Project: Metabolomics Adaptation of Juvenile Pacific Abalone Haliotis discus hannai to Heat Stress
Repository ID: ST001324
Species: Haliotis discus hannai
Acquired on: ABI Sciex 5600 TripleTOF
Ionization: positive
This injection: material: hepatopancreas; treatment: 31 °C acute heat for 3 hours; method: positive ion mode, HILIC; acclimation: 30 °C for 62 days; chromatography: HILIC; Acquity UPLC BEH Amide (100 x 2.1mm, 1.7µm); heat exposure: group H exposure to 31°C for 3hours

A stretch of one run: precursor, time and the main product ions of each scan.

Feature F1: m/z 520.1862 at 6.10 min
69.035: 14, 84.081: 14, 85.027: 27, 87.049: 14, 89.062: 27, 99.043: 14, 104.109: 142, 105.112: 14, 125.002: 14, 127.045: 14, 131.079: 14, 133.088: 14, 143.036: 54, 145.055: 27, 147.066: 27, 161.045: 95, 163.058: 41, 202.058: 14, 221.024: 27, 245.057: 14, 255.088: 14, 257.312: 14, 258.111: 1000, 259.073: 14, 260.142: 27, 280.093: 27, 305.079: 68, 515.225: 41

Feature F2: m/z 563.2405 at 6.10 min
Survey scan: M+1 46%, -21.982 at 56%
104.109: 65, 221.013: 68, 280.093: 1000, 537.179: 59

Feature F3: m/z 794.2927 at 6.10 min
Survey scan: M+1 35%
104.110: 61, 186.083: 11, 221.011: 21, 258.115: 21, 272.124: 11, 280.091: 239, 296.065: 32, 361.215: 43, 418.115: 11, 536.388: 11, 537.192: 918, 537.293: 11, 537.785: 11, 542.269: 11, 563.167: 11, 563.284: 11, 631.089: 11, 714.316: 21, 734.235: 11, 735.187: 11, 776.267: 11, 777.340: 11, 791.877: 11, 794.283: 1000

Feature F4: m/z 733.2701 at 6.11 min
86.104: 59, 103.927: 25, 104.109: 117, 138.067: 25, 149.048: 25, 236.996: 117, 243.101: 29, 258.120: 59, 277.110: 29, 280.088: 88, 281.103: 59, 295.934: 29, 296.060: 1000, 361.210: 59, 362.094: 29, 476.171: 88, 494.741: 29, 522.090: 25, 531.206: 25, 534.177: 25, 535.210: 29, 537.179: 29, 543.480: 25, 545.136: 29, 553.151: 59, 553.277: 59, 559.133: 25, 733.260: 146

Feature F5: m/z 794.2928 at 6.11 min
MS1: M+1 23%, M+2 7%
104.110: 66, 221.022: 11, 258.111: 14, 272.117: 21, 280.091: 172, 361.215: 31, 537.189: 791, 714.275: 11, 735.202: 11, 794.283: 1000

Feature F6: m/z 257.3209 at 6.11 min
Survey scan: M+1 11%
44.053: 24, 57.072: 24, 60.085: 71, 70.067: 24, 71.078: 47, 80.977: 24, 83.053: 47, 84.047: 24, 85.071: 24, 86.102: 318, 96.059: 24, 98.990: 47, 100.081: 24, 104.109: 1000, 111.048: 47, 112.078: 47, 113.063: 24, 114.093: 47, 118.035: 24, 125.000: 298, 126.030: 24, 128.018: 24, 138.059: 24, 140.077: 118, 142.122: 24, 166.068: 71, 184.077: 94, 223.145: 47

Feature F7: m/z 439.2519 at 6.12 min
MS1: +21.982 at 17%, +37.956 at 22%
84.052: 9, 86.102: 9, 99.047: 9, 104.109: 19, 110.100: 9, 126.054: 55, 138.057: 23, 167.082: 9, 168.064: 14, 175.023: 9, 198.156: 9, 200.063: 9, 204.078: 9, 206.030: 9, 213.121: 14, 221.018: 19, 268.170: 14, 285.056: 14, 302.126: 19, 351.238: 19, 352.215: 14, 393.250: 19, 395.262: 38, 397.240: 33, 400.124: 14, 418.127: 190, 421.244: 14, 439.248: 1000

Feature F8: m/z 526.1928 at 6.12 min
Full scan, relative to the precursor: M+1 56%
89.065: 113, 104.111: 1000, 133.086: 225, 197.136: 56, 201.058: 56, 202.066: 56, 204.088: 169, 221.009: 169, 226.087: 56, 232.079: 56, 240.091: 56, 241.135: 56, 248.065: 113, 258.111: 378, 259.071: 56, 260.097: 56, 266.078: 56, 269.130: 56, 271.096: 56, 280.091: 786, 281.098: 225, 327.198: 354, 366.178: 113, 434.065: 113, 437.245: 113, 453.325: 113, 482.253: 113, 523.237: 113

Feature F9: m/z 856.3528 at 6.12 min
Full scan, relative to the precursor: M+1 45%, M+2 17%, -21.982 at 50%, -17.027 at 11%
104.107: 5, 280.100: 5, 853.711: 5, 856.341: 1000

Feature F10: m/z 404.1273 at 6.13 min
86.100: 183, 104.110: 183, 114.094: 137, 125.002: 91, 127.099: 91, 130.054: 91, 134.028: 137, 136.061: 137, 184.076: 183, 185.084: 46, 196.131: 137, 197.140: 46, 201.098: 46, 228.981: 91, 240.106: 91, 250.129: 282, 257.168: 91, 258.113: 91, 266.096: 1000, 284.108: 497, 288.120: 91, 309.033: 137, 323.186: 91, 359.210: 137, 368.098: 229, 385.084: 438, 386.149: 91, 387.030: 91

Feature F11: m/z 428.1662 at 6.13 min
86.098: 43, 104.106: 164, 114.094: 43, 123.082: 22, 125.010: 22, 129.104: 43, 130.088: 43, 136.063: 22, 154.083: 22, 180.990: 22, 182.094: 22, 184.074: 1000, 196.129: 43, 198.156: 43, 202.060: 22, 209.160: 22, 210.149: 22, 213.130: 43, 222.022: 43, 227.179: 43, 228.152: 43, 245.103: 43, 302.123: 65, 323.209: 43, 337.209: 43, 400.121: 43, 418.135: 572, 428.166: 87

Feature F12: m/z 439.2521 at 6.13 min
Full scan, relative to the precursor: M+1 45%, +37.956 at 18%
104.106: 13, 126.054: 26, 182.047: 13, 184.074: 32, 186.079: 6, 196.115: 6, 198.156: 13, 200.055: 19, 204.036: 6, 206.028: 6, 218.069: 13, 221.022: 6, 224.177: 19, 227.077: 6, 265.091: 13, 268.163: 26, 280.091: 26, 308.233: 13, 350.201: 13, 351.232: 26, 352.223: 26, 353.245: 19, 377.248: 13, 393.236: 13, 395.259: 58, 397.237: 71, 421.253: 19, 439.248: 1000
